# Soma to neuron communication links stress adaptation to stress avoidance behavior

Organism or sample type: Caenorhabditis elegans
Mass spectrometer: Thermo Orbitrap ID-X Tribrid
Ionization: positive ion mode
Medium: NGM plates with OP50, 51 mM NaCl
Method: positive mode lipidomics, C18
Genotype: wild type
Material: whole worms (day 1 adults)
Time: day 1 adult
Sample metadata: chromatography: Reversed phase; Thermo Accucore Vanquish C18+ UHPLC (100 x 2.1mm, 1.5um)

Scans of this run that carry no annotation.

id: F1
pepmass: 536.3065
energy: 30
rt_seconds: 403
mz: [231.506,133.648,96.438,81.542,57.427]
ab: [75,81,100,77,70]

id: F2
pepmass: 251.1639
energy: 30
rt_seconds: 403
mz: [225.013,157.691,118.044,101.311,76.648,50.078]
ab: [100,92,97,86,93,96]

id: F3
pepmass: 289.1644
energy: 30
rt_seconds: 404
mz: [277.827,221.129,151.468,131.612,106.087,71.778,66.427,54.269]
ab: [74,71,83,82,100,79,76,83]

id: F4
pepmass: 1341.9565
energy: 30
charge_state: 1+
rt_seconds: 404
mz: [1039.416,300.269,198.620,184.073,181.503]
ab: [10,8,9,100,7]

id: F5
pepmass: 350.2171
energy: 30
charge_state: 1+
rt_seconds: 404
mz: [293.793,130.741,90.503,75.106]
ab: [91,90,98,100]

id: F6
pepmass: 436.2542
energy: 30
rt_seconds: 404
mz: [149.024,123.080,71.086,61.898]
ab: [100,25,30,23]

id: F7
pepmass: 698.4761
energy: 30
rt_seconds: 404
mz: [286.033,285.241,173.169,135.975]
ab: [65,100,55,71]

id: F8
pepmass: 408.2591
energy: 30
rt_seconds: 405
mz: [129.741,72.510,69.125,57.938,53.477]
ab: [83,74,100,87,87]

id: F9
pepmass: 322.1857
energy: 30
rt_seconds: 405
mz: [134.358,132.874,71.886,68.725,50.546]
ab: [87,91,100,86,97]

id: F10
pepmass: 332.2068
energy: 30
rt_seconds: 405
mz: [200.285,159.623,138.354,73.420,71.599,55.621]
ab: [87,98,93,100,99,97]

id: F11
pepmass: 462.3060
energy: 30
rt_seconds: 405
mz: [245.401,157.870,137.995,88.112]
ab: [58,56,52,100]

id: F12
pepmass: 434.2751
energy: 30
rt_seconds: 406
mz: [309.612,271.696,132.605,96.904,88.112,64.210,50.596]
ab: [76,78,65,81,100,70,70]

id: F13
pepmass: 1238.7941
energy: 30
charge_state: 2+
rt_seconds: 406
mz: [1292.720,917.626,848.510,666.456,665.454,642.465,641.460,551.765,524.314,416.040,267.462,259.101,184.073]
ab: [16,18,28,29,49,21,42,15,30,15,16,15,100]

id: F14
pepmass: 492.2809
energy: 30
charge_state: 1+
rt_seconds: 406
mz: [439.013,347.415,102.192]
ab: [100,81,79]

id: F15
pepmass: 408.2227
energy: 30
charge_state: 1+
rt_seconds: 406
mz: [302.726,154.869,76.753,65.319,60.777]
ab: [97,100,90,96,92]

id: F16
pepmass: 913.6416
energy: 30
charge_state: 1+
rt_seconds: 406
mz: [480.729,388.990,325.840,285.088,184.074]
ab: [92,96,87,96,100]

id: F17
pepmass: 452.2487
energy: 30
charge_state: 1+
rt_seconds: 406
mz: [243.925,163.891,146.236,133.086,58.500]
ab: [85,88,93,100,77]

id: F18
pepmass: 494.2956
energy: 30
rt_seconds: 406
mz: [315.949,200.353,151.693,128.271,103.022,66.732,59.772,57.789,53.285]
ab: [100,91,82,89,85,75,92,88,79]

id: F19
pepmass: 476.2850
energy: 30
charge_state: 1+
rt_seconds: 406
mz: [462.917,147.007,136.645,120.804,66.308]
ab: [93,94,100,95,88]

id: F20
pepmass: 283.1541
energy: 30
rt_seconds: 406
mz: [246.006,236.131,205.989,141.293,84.755,72.417]
ab: [86,94,100,79,86,84]

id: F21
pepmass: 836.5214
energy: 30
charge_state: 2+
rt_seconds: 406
mz: [836.524,777.453,765.442,665.457,654.458,653.454,641.455,549.760,501.736,184.073]
ab: [33,26,8,24,15,100,18,6,6,82]

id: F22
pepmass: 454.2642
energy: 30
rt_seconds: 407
mz: [199.393,197.328,83.561,53.215]
ab: [88,100,90,91]

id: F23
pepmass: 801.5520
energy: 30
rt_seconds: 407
mz: [219.174,184.073,125.000,86.096]
ab: [17,100,2,4]

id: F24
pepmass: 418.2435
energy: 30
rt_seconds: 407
mz: [97.064,88.112,69.046,68.971]
ab: [74,100,51,49]

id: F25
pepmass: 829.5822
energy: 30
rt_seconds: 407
mz: [186.078,185.077,184.073,124.999]
ab: [15,29,100,3]

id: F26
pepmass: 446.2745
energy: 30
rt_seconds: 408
mz: [397.378,328.527,293.660,214.947,99.328,88.112,63.343,54.236,50.790]
ab: [76,79,73,69,80,100,67,65,71]

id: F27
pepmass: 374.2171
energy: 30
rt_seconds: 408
mz: [257.942,137.840,134.556,88.112,70.239,55.664,53.717,50.322]
ab: [62,63,51,100,55,54,58,59]

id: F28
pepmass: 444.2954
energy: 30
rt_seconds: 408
mz: [435.885,373.160,210.283,120.677,113.226,98.281,88.112]
ab: [56,60,57,53,54,57,100]

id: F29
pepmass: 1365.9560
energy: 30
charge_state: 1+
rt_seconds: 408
mz: [1326.985,917.115,780.539,428.614,218.447]
ab: [82,84,100,67,79]

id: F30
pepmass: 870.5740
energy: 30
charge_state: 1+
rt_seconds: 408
mz: [643.474,359.256,247.930,170.057,131.085]
ab: [100,24,30,49,32]

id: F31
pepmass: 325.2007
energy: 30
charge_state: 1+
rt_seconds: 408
mz: [145.582,144.181,123.230,93.743,90.289,56.972,51.907,51.109]
ab: [95,80,82,90,89,100,85,90]

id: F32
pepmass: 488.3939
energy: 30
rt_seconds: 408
mz: [180.836,94.958,88.112,51.911]
ab: [46,52,100,52]

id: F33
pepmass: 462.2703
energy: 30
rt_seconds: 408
mz: [220.668,219.606,186.127,116.478,99.043,69.258,65.458]
ab: [100,81,87,83,82,84,80]

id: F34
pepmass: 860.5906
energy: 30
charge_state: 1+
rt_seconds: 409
mz: [802.545,184.073]
ab: [5,100]

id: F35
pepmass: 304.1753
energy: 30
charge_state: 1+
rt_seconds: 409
mz: [279.675,269.449,230.933,55.504]
ab: [99,96,100,88]

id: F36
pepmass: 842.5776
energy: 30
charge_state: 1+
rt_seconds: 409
mz: [778.401,659.466,336.673,336.154,184.073]
ab: [14,19,12,13,100]

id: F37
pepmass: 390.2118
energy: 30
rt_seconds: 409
mz: [213.934,167.034,155.994,149.023,113.868,88.112]
ab: [9,14,10,100,10,14]

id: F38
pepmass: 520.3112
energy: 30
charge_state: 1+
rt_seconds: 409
mz: [324.849,205.874,88.112,64.947]
ab: [70,66,100,66]

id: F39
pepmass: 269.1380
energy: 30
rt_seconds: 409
mz: [211.682,210.376,108.996,80.371]
ab: [96,93,100,90]

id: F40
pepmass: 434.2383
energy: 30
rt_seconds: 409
mz: [430.486,244.192,108.952,105.122,96.879,88.112,80.018]
ab: [63,61,59,64,77,100,70]

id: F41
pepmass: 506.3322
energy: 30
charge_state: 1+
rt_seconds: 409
mz: [502.380,250.749,172.007,88.112]
ab: [75,75,71,100]

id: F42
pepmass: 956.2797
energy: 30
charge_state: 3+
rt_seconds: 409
mz: [2568.805,1285.288,969.533,956.276,949.560,768.464,760.000,567.365,517.354,325.725,307.653,298.200,285.182,284.186,216.124,202.108]
ab: [9,9,8,100,8,12,10,8,10,9,7,9,13,14,33,17]

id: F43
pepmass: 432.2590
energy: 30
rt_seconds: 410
mz: [175.184,110.846,88.112,56.964]
ab: [40,43,100,45]

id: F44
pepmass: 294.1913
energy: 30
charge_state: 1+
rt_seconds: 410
mz: [174.299,112.482,80.447,52.801]
ab: [81,91,80,100]

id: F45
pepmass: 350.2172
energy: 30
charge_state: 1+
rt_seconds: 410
mz: [295.633,196.320,142.992,86.142,75.690,68.712,65.333,60.472,57.583]
ab: [96,96,99,100,84,85,78,97,95]

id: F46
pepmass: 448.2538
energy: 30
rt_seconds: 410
mz: [210.551,145.825,126.676,89.403,88.112,53.413]
ab: [46,45,42,43,100,47]

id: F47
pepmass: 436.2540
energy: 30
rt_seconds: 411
mz: [405.804,167.034,149.024,73.923,71.086]
ab: [28,29,100,28,28]

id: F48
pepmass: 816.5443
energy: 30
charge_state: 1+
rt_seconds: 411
mz: [308.680,186.078,185.077,184.073,184.052,157.801,86.097]
ab: [2,18,27,100,4,2,7]

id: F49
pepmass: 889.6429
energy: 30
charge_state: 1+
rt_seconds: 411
mz: [228.818,184.074,175.451,142.696]
ab: [37,100,27,26]

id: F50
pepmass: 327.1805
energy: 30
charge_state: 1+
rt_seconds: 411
mz: [176.112,171.947,170.848,166.992,104.032]
ab: [96,81,100,89,88]

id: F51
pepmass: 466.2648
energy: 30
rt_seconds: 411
mz: [301.453,103.894,88.734,88.278,65.589,60.441,56.063]
ab: [92,95,87,79,91,87,100]

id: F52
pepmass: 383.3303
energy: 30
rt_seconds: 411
mz: [383.325,350.846,247.240,180.215,163.971,133.076,114.892,109.101,74.109,71.086,57.070,53.028]
ab: [100,24,27,23,24,33,22,25,23,29,39,22]

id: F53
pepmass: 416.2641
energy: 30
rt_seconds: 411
mz: [166.365,112.719,88.112,57.179]
ab: [43,50,100,43]

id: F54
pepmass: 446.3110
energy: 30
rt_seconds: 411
mz: [138.313,110.029,88.112,77.674,71.841,65.525,56.983]
ab: [35,32,100,36,32,35,34]

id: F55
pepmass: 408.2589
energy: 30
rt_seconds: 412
mz: [369.082,342.089,338.232,326.767,317.159,304.210,216.266,215.784,204.084,195.125,188.916,176.848,173.818,167.123,156.981,148.816,99.045,98.126,81.047,78.968,59.929,50.044]
ab: [82,82,100,77,84,75,83,84,73,89,97,89,75,83,70,72,79,70,79,80,79,77]

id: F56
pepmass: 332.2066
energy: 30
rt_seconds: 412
mz: [320.973,155.847,110.944,52.027]
ab: [95,86,77,100]

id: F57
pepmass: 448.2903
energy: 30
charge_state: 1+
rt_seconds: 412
mz: [292.798,200.975,182.071,88.112,79.054,71.080,70.033]
ab: [31,30,32,100,35,32,28]

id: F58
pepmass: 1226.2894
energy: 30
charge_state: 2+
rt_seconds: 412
mz: [2081.777,1793.282,1193.612,1096.923,826.518,825.526,824.518,766.453,765.449,642.456,641.456,574.500,470.641,342.513,305.539,284.787,184.074]
ab: [14,14,18,14,18,42,82,55,54,92,100,14,14,13,12,12,37]

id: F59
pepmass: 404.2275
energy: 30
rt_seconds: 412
mz: [276.508,267.169,263.467,202.450,173.883,98.594,88.112,54.518,52.622]
ab: [96,85,91,100,85,90,99,92,100]

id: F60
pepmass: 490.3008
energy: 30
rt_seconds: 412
mz: [274.389,112.050,100.043,94.300,85.633,52.734]
ab: [82,98,100,99,98,80]

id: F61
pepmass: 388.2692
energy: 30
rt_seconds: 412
mz: [154.013,88.112,83.085,60.913]
ab: [28,100,31,28]

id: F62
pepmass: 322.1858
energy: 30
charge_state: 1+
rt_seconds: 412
mz: [155.071,90.059,82.538,64.357]
ab: [100,98,92,89]

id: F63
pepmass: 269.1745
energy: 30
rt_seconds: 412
mz: [251.162,196.357,175.380,165.092,111.568,88.535,81.276,65.441,52.575,50.875]
ab: [100,86,69,81,72,91,79,74,68,64]
